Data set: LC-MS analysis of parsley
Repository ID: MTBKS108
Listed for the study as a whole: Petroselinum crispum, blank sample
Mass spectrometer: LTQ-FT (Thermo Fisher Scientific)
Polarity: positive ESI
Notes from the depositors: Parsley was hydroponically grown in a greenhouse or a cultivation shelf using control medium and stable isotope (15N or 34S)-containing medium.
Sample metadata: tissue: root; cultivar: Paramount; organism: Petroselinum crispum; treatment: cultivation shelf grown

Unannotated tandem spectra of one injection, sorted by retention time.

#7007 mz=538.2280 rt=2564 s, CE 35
strong (>30%): 340.981 502.951
medium (5-30%): 311.191 323.245 358.976
weak (<5%): 161.017 193.109 279.165 329.101 358.155

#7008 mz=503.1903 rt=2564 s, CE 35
strong (>30%): 312.190 323.119 324.185
medium (5-30%): 161.158 162.031 292.138 311.208 341.043 342.114 486.161

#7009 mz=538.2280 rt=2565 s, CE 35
strong (>30%): 502.982 504.000
medium (5-30%): 311.130 312.241 323.148 324.185 341.043 342.081 358.955 359.958

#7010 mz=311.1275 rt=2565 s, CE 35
strong (>30%): 279.119
medium (5-30%): 187.041 247.088 251.125 296.158
weak (<5%): 137.074 161.023 280.108 281.125 283.199

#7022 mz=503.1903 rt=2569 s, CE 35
strong (>30%): 312.172 323.198 324.186
medium (5-30%): 160.995 175.080 292.237 311.086 341.037 342.225 486.333

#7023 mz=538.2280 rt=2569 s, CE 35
strong (>30%): 341.088 503.012
medium (5-30%): 311.115 323.136 329.183 358.867 502.376
weak (<5%): 193.012 279.220 340.376

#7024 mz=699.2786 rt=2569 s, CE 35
strong (>30%): 681.326
medium (5-30%): 669.450
weak (<5%): 533.224 545.328 651.127 663.421 681.938

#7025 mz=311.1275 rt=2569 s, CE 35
strong (>30%): 279.129
medium (5-30%): 187.043 247.072 251.190 296.133
weak (<5%): 137.047 161.031 280.098 281.151 283.162

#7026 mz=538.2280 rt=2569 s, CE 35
strong (>30%): 341.096 503.069 504.074
medium (5-30%): 311.083 312.190 323.147 324.295 342.193 358.943 359.919

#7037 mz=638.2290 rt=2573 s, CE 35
strong (>30%): 211.018 319.090 459.057
medium (5-30%): 301.194 392.926 405.180 423.053 441.224 458.429 619.363

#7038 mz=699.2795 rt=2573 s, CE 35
strong (>30%): 681.388
medium (5-30%): 669.426
weak (<5%): 515.440 533.318 651.212 663.398

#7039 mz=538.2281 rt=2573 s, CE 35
strong (>30%): 341.227 503.110 504.008
medium (5-30%): 311.060 312.247 323.193 324.160 342.120 358.979 502.507

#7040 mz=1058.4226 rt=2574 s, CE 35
strong (>30%): 529.566 675.500 882.300 910.851 954.677 983.007 996.697 1038.752 1040.224 1041.068

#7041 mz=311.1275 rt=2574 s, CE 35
strong (>30%): 279.105
medium (5-30%): 187.036 247.111 251.103 296.146
weak (<5%): 137.072 161.059 280.094 281.115 283.176

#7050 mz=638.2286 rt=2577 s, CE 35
strong (>30%): 211.020 319.201 440.951 458.950
medium (5-30%): 301.216 393.096 405.218 423.197
weak (<5%): 231.005 476.101

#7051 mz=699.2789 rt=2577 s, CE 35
strong (>30%): 681.368
medium (5-30%): 669.560
weak (<5%): 533.426 541.296 545.478 645.320 651.303 655.460 662.228 663.233

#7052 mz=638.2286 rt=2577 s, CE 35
strong (>30%): 211.034 319.094 441.020 459.003
medium (5-30%): 231.049 392.914 405.064 422.473 423.183 476.136

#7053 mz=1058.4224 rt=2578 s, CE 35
strong (>30%): 683.145 954.476 955.599 980.207 1020.657 1024.222 1036.460 1039.590
medium (5-30%): 700.583 734.317

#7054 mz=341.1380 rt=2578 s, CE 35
strong (>30%): 136.973 175.093 311.196 323.089
medium (5-30%): 161.106 217.107 291.167
weak (<5%): 179.090 309.250 313.211

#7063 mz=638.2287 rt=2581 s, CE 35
strong (>30%): 211.076 319.181 441.026
medium (5-30%): 301.177 393.093 405.129 423.173 458.389 459.190 476.059

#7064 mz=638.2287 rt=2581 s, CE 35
strong (>30%): 211.011 319.086 441.037 459.067
medium (5-30%): 301.089 405.164 423.024 440.316 458.239 476.133

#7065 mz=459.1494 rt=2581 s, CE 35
strong (>30%): 182.982 208.958 223.144 287.111 301.146 319.103 423.172 441.062
medium (5-30%): 211.053 405.234

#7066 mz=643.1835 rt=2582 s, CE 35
strong (>30%): 481.227 599.311
medium (5-30%): 395.228 437.292 557.270

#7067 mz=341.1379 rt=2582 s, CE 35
strong (>30%): 136.944 175.072 323.099
medium (5-30%): 161.089 217.159 291.046 302.979 309.198 311.151 313.186

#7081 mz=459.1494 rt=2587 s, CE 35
strong (>30%): 183.007 208.970 223.130 287.202 301.118 319.121 423.153 441.130
medium (5-30%): 211.069 440.459

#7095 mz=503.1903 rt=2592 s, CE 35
strong (>30%): 311.111 323.149
medium (5-30%): 161.083 175.026 291.221 341.260 485.275
weak (<5%): 179.059 217.109 340.653

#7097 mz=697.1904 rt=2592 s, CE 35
strong (>30%): 271.053 433.138 565.142
medium (5-30%): 403.138
weak (<5%): 313.191 367.230 535.234 547.074 678.267 679.284

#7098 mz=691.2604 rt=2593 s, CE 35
strong (>30%): 270.216 271.267 420.205 529.165 558.434 562.198 673.482
medium (5-30%): 421.299 540.447 672.495

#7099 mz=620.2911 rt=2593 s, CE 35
strong (>30%): 392.232 487.380 505.260 576.476 602.334 603.423
medium (5-30%): 374.274 507.266 558.418 585.370

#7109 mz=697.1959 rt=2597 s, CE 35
strong (>30%): 271.125 433.183 565.159
medium (5-30%): 403.146
weak (<5%): 313.180 367.238 385.188

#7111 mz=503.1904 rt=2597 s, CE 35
strong (>30%): 311.149 323.126
medium (5-30%): 161.070 175.037 217.037 291.121 341.213 438.973 485.275
weak (<5%): 443.316

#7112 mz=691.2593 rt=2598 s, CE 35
strong (>30%): 270.094 288.292 420.302 558.325 559.270 672.526 673.220
medium (5-30%): 350.360 562.305 646.779

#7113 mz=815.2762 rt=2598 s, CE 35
strong (>30%): 271.230 292.242 325.219 477.382 633.164 652.624 667.382 708.208 796.594 797.265

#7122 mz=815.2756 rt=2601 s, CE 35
strong (>30%): 271.068 401.390 507.388 541.699 587.279 617.492 623.284 784.076 796.123 797.447

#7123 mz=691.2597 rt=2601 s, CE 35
strong (>30%): 420.231 421.362 558.448 559.323 658.897 672.465 673.337
medium (5-30%): 557.761 562.454 647.450

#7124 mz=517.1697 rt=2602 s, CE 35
strong (>30%): 231.153 311.179 337.182 355.117 499.349
medium (5-30%): 186.999 387.192 388.282 473.130 498.415

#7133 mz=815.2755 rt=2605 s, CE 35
strong (>30%): 271.174 312.956 323.171 365.178 587.167 623.318 653.101 664.814 683.292 797.539

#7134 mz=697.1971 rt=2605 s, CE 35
strong (>30%): 271.093 565.155
medium (5-30%): 272.189 403.164 433.101 434.227 566.138
weak (<5%): 313.134 367.199 404.155

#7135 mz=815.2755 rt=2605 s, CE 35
strong (>30%): 271.029 323.204 341.190 605.284 623.169 653.136 684.392 797.401 798.421
medium (5-30%): 635.322

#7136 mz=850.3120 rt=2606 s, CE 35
strong (>30%): 583.251 623.153 629.419 711.159 734.247 774.812 814.706 832.610
medium (5-30%): 309.210 669.436

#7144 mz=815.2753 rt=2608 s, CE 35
strong (>30%): 271.148 311.243 323.177 623.378 653.103 665.424 683.385 741.207 777.764 797.891

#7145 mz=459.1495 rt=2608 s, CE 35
strong (>30%): 182.981 209.051 223.118 287.201 301.151 319.134 423.153 441.180
medium (5-30%): 211.061 337.126

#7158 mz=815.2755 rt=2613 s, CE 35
strong (>30%): 271.200 313.086 323.293 623.207 624.271 653.177 797.408 798.448
medium (5-30%): 665.348 683.178

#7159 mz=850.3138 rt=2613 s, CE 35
strong (>30%): 602.576 720.329 759.656 766.817 778.315 815.062 831.442 832.396
medium (5-30%): 492.371 540.208

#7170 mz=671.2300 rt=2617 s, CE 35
strong (>30%): 332.296 494.389 495.255 652.230 653.269
medium (5-30%): 459.410 539.387 627.451 634.492 649.424

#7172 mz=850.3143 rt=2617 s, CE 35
strong (>30%): 653.014 716.749 767.746 806.501 813.398 830.797 831.548 832.461
medium (5-30%): 635.310 834.987

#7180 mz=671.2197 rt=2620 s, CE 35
strong (>30%): 494.477 495.467 652.413
medium (5-30%): 323.157 332.401 378.328 490.839 555.277 649.573 653.267

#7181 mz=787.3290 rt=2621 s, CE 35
strong (>30%): 249.228 751.375 769.364
medium (5-30%): 323.292 411.116 577.189 733.414 738.882 756.536 768.760

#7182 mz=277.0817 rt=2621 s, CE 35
strong (>30%): 130.055 187.071 188.046 215.035 233.042 259.092
medium (5-30%): 205.094 231.044
weak (<5%): 216.115 249.047

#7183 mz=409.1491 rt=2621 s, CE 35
strong (>30%): 229.071 247.016
weak (<5%): 391.141

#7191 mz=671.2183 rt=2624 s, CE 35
strong (>30%): 332.319 494.390
medium (5-30%): 491.099 495.342 508.787 554.830 615.690 626.537 652.757 653.519

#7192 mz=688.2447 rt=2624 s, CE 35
strong (>30%): 625.283 669.537 670.355
medium (5-30%): 276.970 416.018 465.313 508.601 523.119 525.273 671.052

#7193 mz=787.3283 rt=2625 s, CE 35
strong (>30%): 249.132 751.200 768.828 769.429
medium (5-30%): 411.189 477.082 736.832 743.313 756.444 774.169

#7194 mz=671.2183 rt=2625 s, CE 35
strong (>30%): 309.873 494.531 495.494 510.293 653.307 654.395 661.346
medium (5-30%): 496.401 593.371 657.192

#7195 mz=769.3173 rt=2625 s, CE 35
strong (>30%): 249.189 751.323
medium (5-30%): 411.197 521.247 559.205 589.278 607.390 639.580 721.072 738.473

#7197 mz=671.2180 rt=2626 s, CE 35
strong (>30%): 332.352 494.488
medium (5-30%): 296.245 473.930 495.565 627.341 652.461 653.436
weak (<5%): 523.620 555.371

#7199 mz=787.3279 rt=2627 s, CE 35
strong (>30%): 249.071 751.154 769.306
medium (5-30%): 341.172 411.134 738.934 739.571 756.500
weak (<5%): 445.952 765.108

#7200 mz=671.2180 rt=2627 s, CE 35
strong (>30%): 494.359 495.440 543.841 556.080 606.410 653.719 654.595
medium (5-30%): 332.071 333.385 631.151

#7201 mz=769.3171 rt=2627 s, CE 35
strong (>30%): 249.178 607.316 751.294
medium (5-30%): 411.269 559.509 589.463 648.223 703.150 721.449 733.344

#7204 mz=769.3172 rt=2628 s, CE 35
strong (>30%): 249.231 751.366
medium (5-30%): 409.167 411.485 477.249 521.379 525.166 589.283 607.456 738.821

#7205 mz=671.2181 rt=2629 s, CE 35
strong (>30%): 333.288 494.488 495.513 496.447 510.452 653.590 654.426
medium (5-30%): 377.718 525.465 610.121

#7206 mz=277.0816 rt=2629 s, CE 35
strong (>30%): 129.983 187.051 188.043 215.034 233.123 259.042
medium (5-30%): 160.008 205.016 231.108
weak (<5%): 216.095

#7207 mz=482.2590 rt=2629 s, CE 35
strong (>30%): 464.285 465.336
medium (5-30%): 361.442 380.242 410.307 437.431 446.304 450.961 463.218 472.823

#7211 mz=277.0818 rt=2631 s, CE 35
strong (>30%): 129.989 187.077 188.117 215.014 233.032 259.081
medium (5-30%): 205.024 231.014
weak (<5%): 160.040 216.099

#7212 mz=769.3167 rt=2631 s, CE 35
strong (>30%): 249.085 250.223 589.275 590.443 608.407 737.982 739.590 751.694 752.507
medium (5-30%): 727.536

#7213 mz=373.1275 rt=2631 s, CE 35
strong (>30%): 332.027 355.198
medium (5-30%): 129.976 219.172 326.178 327.273 331.275 340.931 343.071 363.423

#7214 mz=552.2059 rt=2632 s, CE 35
strong (>30%): 343.053 355.106 373.049
medium (5-30%): 325.116 337.302 372.315 436.332 487.751 508.360 534.582

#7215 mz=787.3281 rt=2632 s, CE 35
strong (>30%): 249.116 752.475 770.407
medium (5-30%): 250.255 412.476 512.103 634.144 756.754 763.103 769.637

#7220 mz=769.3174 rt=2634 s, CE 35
strong (>30%): 249.011 752.361
medium (5-30%): 250.138 560.490 590.266 608.527 638.273 641.276 722.341 733.896

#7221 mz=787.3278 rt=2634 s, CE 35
strong (>30%): 752.248 770.266
medium (5-30%): 249.075 250.229 341.161 411.130 623.338 634.377 659.434 769.237

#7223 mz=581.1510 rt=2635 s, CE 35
strong (>30%): 287.117
medium (5-30%): 449.112
weak (<5%): 562.674

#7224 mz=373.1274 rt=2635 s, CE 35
strong (>30%): 332.086
medium (5-30%): 331.165 348.657 349.792 354.238 355.183 363.393
weak (<5%): 327.258 337.056 342.681

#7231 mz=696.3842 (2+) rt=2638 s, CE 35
strong (>30%): 650.225 659.208 1075.626
medium (5-30%): 341.028 645.120 801.562 818.508 938.633 946.561 1076.581

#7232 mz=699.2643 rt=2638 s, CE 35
strong (>30%): 611.310 613.423 655.210 681.370
medium (5-30%): 309.107 407.257 451.232 566.350 652.327 660.975

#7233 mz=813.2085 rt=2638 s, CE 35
strong (>30%): 271.079 519.154 645.188 651.176 663.209 795.159
medium (5-30%): 403.228 681.210 759.164 777.205

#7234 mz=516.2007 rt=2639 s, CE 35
strong (>30%): 387.235
medium (5-30%): 370.245 441.327
weak (<5%): 284.233 352.049 369.416 442.390 451.381 497.533 498.391

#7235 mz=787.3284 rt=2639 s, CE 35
strong (>30%): 249.247 250.122 752.403 769.529 770.283
medium (5-30%): 411.255 512.217 577.873 739.480 756.986

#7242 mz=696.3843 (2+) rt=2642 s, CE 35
strong (>30%): 650.196 659.188 1075.661
medium (5-30%): 341.142 645.208 679.485 801.572 818.616 938.604 946.603

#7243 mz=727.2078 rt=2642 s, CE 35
strong (>30%): 271.111 272.137 565.379 595.330
medium (5-30%): 433.270 550.285 551.246 594.115 683.303 708.993

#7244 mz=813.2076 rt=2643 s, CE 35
strong (>30%): 271.148 519.156 651.129 663.231 795.270
medium (5-30%): 627.247 645.390 681.138 794.521
weak (<5%): 777.359

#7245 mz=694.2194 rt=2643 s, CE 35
strong (>30%): 443.171 461.198 479.040 675.364
medium (5-30%): 247.187 289.153 339.054 393.188 425.102 676.410

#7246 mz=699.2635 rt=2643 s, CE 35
strong (>30%): 611.388 613.300 655.348
medium (5-30%): 407.148 451.247 680.639 681.463
weak (<5%): 569.174 652.180 661.197

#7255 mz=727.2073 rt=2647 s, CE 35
strong (>30%): 271.128 272.184 565.203 594.246 595.279
medium (5-30%): 273.126 433.065 549.872 551.185 683.384

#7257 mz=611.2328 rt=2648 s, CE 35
strong (>30%): 345.027 592.571 593.217
medium (5-30%): 271.294 362.214 424.909 435.263 523.474 566.560 575.251

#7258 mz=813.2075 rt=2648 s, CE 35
strong (>30%): 271.113 519.188 651.172
medium (5-30%): 403.145 645.275 663.153 681.227 795.067
weak (<5%): 433.102 769.442

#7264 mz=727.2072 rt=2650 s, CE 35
strong (>30%): 271.160 272.195 565.174 595.229 683.356
medium (5-30%): 273.131 433.124 551.167 682.329 708.341

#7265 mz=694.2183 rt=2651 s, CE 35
strong (>30%): 339.102 443.187 461.055 479.172
medium (5-30%): 247.095 289.171 357.119 393.027 424.980 675.347

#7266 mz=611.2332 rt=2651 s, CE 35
strong (>30%): 435.217 592.542 593.397
medium (5-30%): 271.122 345.183 453.363 487.420 565.197 574.879 580.315

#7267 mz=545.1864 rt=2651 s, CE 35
strong (>30%): 527.163
medium (5-30%): 248.969 277.159 295.327 302.209 480.275 483.368 485.307 501.455 509.397

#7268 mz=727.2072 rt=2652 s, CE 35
strong (>30%): 271.150 272.122 301.138 565.260 566.232 595.241 596.279 709.633
medium (5-30%): 273.219 599.413

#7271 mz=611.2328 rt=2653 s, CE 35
strong (>30%): 435.168 556.966 592.367 593.314
medium (5-30%): 271.143 338.800 411.310 453.417 538.925 564.708

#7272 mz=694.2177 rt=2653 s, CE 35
strong (>30%): 247.092 271.178 339.026 392.990 443.091 461.177 462.270 478.948
medium (5-30%): 289.173 424.999

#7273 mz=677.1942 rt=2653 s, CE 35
strong (>30%): 525.351 526.413 528.054 546.355 658.345 659.172
medium (5-30%): 428.501 529.373 615.299 662.904

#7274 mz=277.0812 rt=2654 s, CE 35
strong (>30%): 129.981 187.005 188.114 215.040 233.015 259.058
medium (5-30%): 205.088 231.028 235.253
weak (<5%): 216.141

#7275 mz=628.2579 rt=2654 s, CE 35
strong (>30%): 407.376 495.284 583.254 584.334 610.483
medium (5-30%): 451.295 481.232 546.625 566.585 609.620

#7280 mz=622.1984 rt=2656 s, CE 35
strong (>30%): 181.085 205.111 231.017 247.071 249.092 388.998 393.060 407.057 442.120 604.344

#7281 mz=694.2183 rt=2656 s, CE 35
strong (>30%): 247.067 271.129 289.138 338.967 443.145 461.061 462.064 479.012
medium (5-30%): 393.020 424.950

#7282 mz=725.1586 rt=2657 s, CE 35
strong (>30%): 271.067
medium (5-30%): 549.234 593.204 681.214 689.146 706.742
weak (<5%): 433.260 531.236 557.258 710.233

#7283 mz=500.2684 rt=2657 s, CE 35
strong (>30%): 438.374 482.143
medium (5-30%): 171.024 350.930 361.229 427.284 436.375 456.268 464.325 483.235

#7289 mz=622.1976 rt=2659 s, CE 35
strong (>30%): 181.075 205.064 231.091 248.808 289.114 389.004 393.039 407.077 446.114 604.391
